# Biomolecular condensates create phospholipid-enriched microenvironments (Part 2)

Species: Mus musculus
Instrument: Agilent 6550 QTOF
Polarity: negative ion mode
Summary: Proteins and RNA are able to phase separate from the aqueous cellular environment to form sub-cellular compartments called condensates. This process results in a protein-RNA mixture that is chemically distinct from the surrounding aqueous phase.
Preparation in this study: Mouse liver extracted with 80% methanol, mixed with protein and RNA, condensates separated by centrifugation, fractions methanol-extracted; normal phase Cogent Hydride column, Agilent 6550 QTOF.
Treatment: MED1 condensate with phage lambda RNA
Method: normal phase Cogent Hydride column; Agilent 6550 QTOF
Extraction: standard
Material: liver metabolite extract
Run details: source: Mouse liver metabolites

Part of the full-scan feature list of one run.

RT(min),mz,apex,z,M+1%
6.66,416.099,7.0e5,1,15
6.66,791.142,1.1e5,1,28
6.66,249.022,9.1e4,-,-
6.66,666.127,6.3e4,-,-
6.66,1041.171,5.4e4,-,-
6.68,916.156,8.5e4,1,33
6.86,445.077,1.1e5,-,-
6.88,152.987,1.0e6,1,4
6.91,182.997,5.3e4,-,-
7.08,135.030,6.3e4,-,-
7.09,537.134,3.1e5,1,19
7.09,245.044,1.6e5,-,-
7.09,305.045,8.1e4,-,-
7.09,289.286,6.7e4,-,-
7.28,405.028,1.0e5,-,-
7.28,138.971,5.1e4,-,-
7.29,112.938,1.9e5,-,-
7.46,286.061,8.5e4,-,-
7.46,578.151,7.2e4,-,-
7.56,335.049,8.7e5,1,11
7.56,161.021,5.9e5,1,5
7.56,315.042,3.3e5,1,11
7.56,73.041,5.8e4,-,-
7.57,117.031,8.2e4,-,-
7.82,247.094,1.5e5,-,-
7.82,273.073,1.2e5,-,-
7.84,291.086,2.4e7,1,20
8.07,606.075,4.2e5,-,-
8.19,302.534,5.3e4,-,-
8.20,565.048,3.2e5,1,18
8.20,607.078,8.8e4,-,-
8.22,164.072,1.2e5,-,-
8.27,333.056,1.8e5,-,-
8.27,621.130,1.0e5,-,-
8.27,605.156,5.5e4,-,-
8.27,625.148,5.3e4,-,-
8.30,123.044,5.3e4,-,-
8.32,180.067,1.2e5,-,-
8.38,351.051,2.2e5,1,18
8.38,369.061,1.6e5,-,-
8.42,572.080,3.8e5,1,20
8.42,560.140,5.8e4,-,-
8.43,145.039,2.3e5,-,-
8.45,116.036,8.6e4,-,-
8.47,160.026,1.4e6,1,7
8.50,174.041,4.1e5,1,8
8.53,348.088,6.2e5,1,16
8.55,171.067,1.9e5,-,-
8.55,331.556,4.8e4,-,-
8.55,190.036,4.5e4,-,-
8.56,664.118,2.2e5,1,27
8.60,187.098,5.4e4,-,-
8.62,133.015,3.3e6,1,4
8.62,130.088,3.6e5,1,9
8.62,115.004,1.6e5,-,-
8.62,236.989,1.1e5,-,-
8.65,225.008,5.1e4,-,-
8.68,88.988,1.6e5,-,-
8.68,129.019,7.5e4,-,-
8.68,325.034,4.7e4,-,-
8.70,147.030,5.8e5,1,7
8.70,288.951,4.8e4,-,-
8.75,194.906,1.5e5,-,-
8.80,117.020,1.6e6,1,4
8.80,272.089,4.4e5,-,-
8.80,73.029,8.1e4,-,-
8.80,273.084,7.1e4,-,-
8.81,130.088,1.9e5,-,-
8.85,190.037,1.6e6,1,7
8.85,172.026,6.8e4,-,-
8.86,176.057,3.1e5,-,-
8.88,329.039,9.5e4,-,-
8.91,343.996,1.5e5,-,-
8.91,231.063,1.0e5,-,-
8.91,547.819,4.8e4,2,62
8.93,335.049,4.7e5,-,-
8.95,468.129,8.7e4,-,-
8.99,307.116,5.4e4,-,-
9.01,354.059,6.2e4,-,-
9.03,467.027,4.6e4,-,-
9.08,558.065,3.0e5,1,18
9.09,262.069,9.3e6,1,9
9.09,218.079,4.2e5,1,9
9.09,322.035,1.1e5,-,-
9.09,340.045,1.1e5,1,17
9.09,438.013,1.0e5,1,20
9.09,187.073,8.0e4,-,-
9.11,360.036,3.6e6,1,10
9.11,361.994,2.2e5,1,22
9.11,420.003,9.6e4,1,20
9.14,188.057,1.3e6,1,8
9.14,286.024,7.8e4,-,-
9.16,629.134,9.8e4,1,24
9.19,96.960,3.0e6,-,-
9.19,98.957,1.2e5,-,-
9.24,389.052,1.5e6,1,12
9.24,132.031,3.7e5,1,6
9.26,330.076,6.0e4,1,25
9.29,116.072,2.6e5,1,6
9.29,115.921,1.7e5,-,-
9.29,130.945,1.0e5,-,-
9.29,258.038,4.9e4,-,-
9.31,100.934,6.8e4,-,-
9.31,131.035,6.4e4,-,-
9.31,376.102,6.0e4,-,-
9.36,352.997,3.6e5,1,13
9.36,356.993,1.4e5,1,15
9.36,270.926,7.0e4,1,12
9.36,132.924,5.1e4,-,-
9.39,468.130,3.2e5,1,20
9.43,176.935,2.0e5,-,-
9.44,174.938,2.6e6,-,-
9.44,252.915,2.8e5,-,-
9.44,816.139,7.8e4,1,37
9.46,175.938,1.5e5,-,-
9.47,347.004,1.5e6,1,14
9.47,639.093,1.1e5,1,25
9.47,350.998,9.6e4,-,-
9.47,695.014,8.8e4,1,34
9.49,172.999,2.0e5,2,14
9.49,173.997,8.9e4,2,18
9.54,155.002,2.4e5,1,9
9.54,384.960,5.7e4,-,-
9.57,558.924,5.7e4,1,25
9.59,59.014,1.9e6,-,-
9.59,315.042,7.8e5,1,11
9.59,335.048,5.1e5,1,12
9.59,340.001,2.8e5,1,25
9.59,172.958,2.3e5,-,-
9.59,246.941,1.6e5,-,-
9.59,292.946,1.5e5,1,17
9.59,293.892,7.5e4,-,-
9.61,292.892,3.6e5,-,-
9.61,310.903,2.5e5,-,-
9.61,343.996,2.1e5,1,17
9.61,234.923,9.9e4,-,-
9.61,351.050,9.2e4,1,19
9.61,369.061,6.5e4,1,24
9.61,336.899,6.2e4,1,22
9.62,232.925,6.4e5,-,-
9.62,116.928,1.4e5,-,-
9.62,233.925,1.1e5,-,-
9.62,243.088,9.9e4,-,-
9.62,370.869,7.8e4,1,25
9.62,294.890,6.1e4,-,-
9.62,311.902,5.5e4,-,-
9.62,312.900,4.6e4,-,-
9.64,118.051,1.9e5,-,-
9.64,292.022,1.1e5,-,-
9.67,351.999,5.6e4,-,-
9.69,403.067,5.0e5,-,-
9.72,405.025,2.3e5,-,-
9.72,273.074,2.2e5,1,12
9.72,289.116,2.0e5,1,15
9.72,383.077,1.6e5,1,19
9.72,654.087,7.5e4,1,29
9.72,365.065,4.5e4,-,-
9.74,305.101,1.8e7,-,-
9.74,611.205,7.9e4,-,-
9.79,613.161,1.9e5,1,26
9.79,272.089,1.2e5,-,-
9.81,306.079,1.0e7,1,12
9.81,406.010,7.8e4,1,28
9.81,320.107,7.5e4,-,-
9.82,404.045,1.0e5,-,-
9.82,152.535,4.9e4,-,-
9.86,261.074,1.9e6,-,-
9.87,191.020,9.4e5,1,7
9.87,111.009,4.9e4,-,-
9.89,96.960,4.8e5,-,-
9.89,174.938,4.0e5,-,-
9.89,335.048,2.0e5,1,13
9.89,344.000,9.3e4,-,-
9.90,252.915,5.0e4,-,-
9.94,146.046,7.7e5,1,6
9.95,291.153,1.2e6,-,-
9.95,389.052,5.1e5,1,14
9.95,323.022,5.0e4,-,-
9.97,391.010,2.4e5,1,24
9.97,351.051,2.4e5,1,18
9.97,145.039,1.8e5,-,-
9.97,369.061,1.7e5,1,17
9.97,333.040,8.0e4,-,-
9.97,294.091,4.7e4,-,-
10.05,388.067,3.0e5,-,-
10.09,290.102,2.0e7,-,-
10.09,581.206,3.0e5,1,25
10.09,390.026,2.6e5,-,-
10.09,350.066,5.4e4,-,-
10.10,246.110,1.1e5,-,-
10.12,368.077,1.2e5,-,-
10.12,338.066,8.3e4,-,-
10.15,88.040,4.4e5,-,-
10.17,215.068,4.7e5,1,10
10.17,343.021,1.1e5,-,-
10.19,635.113,1.1e5,-,-
10.20,344.006,3.8e5,1,14
10.22,307.079,2.4e5,-,-
10.24,389.051,3.4e5,-,-
10.24,351.050,2.3e5,1,17
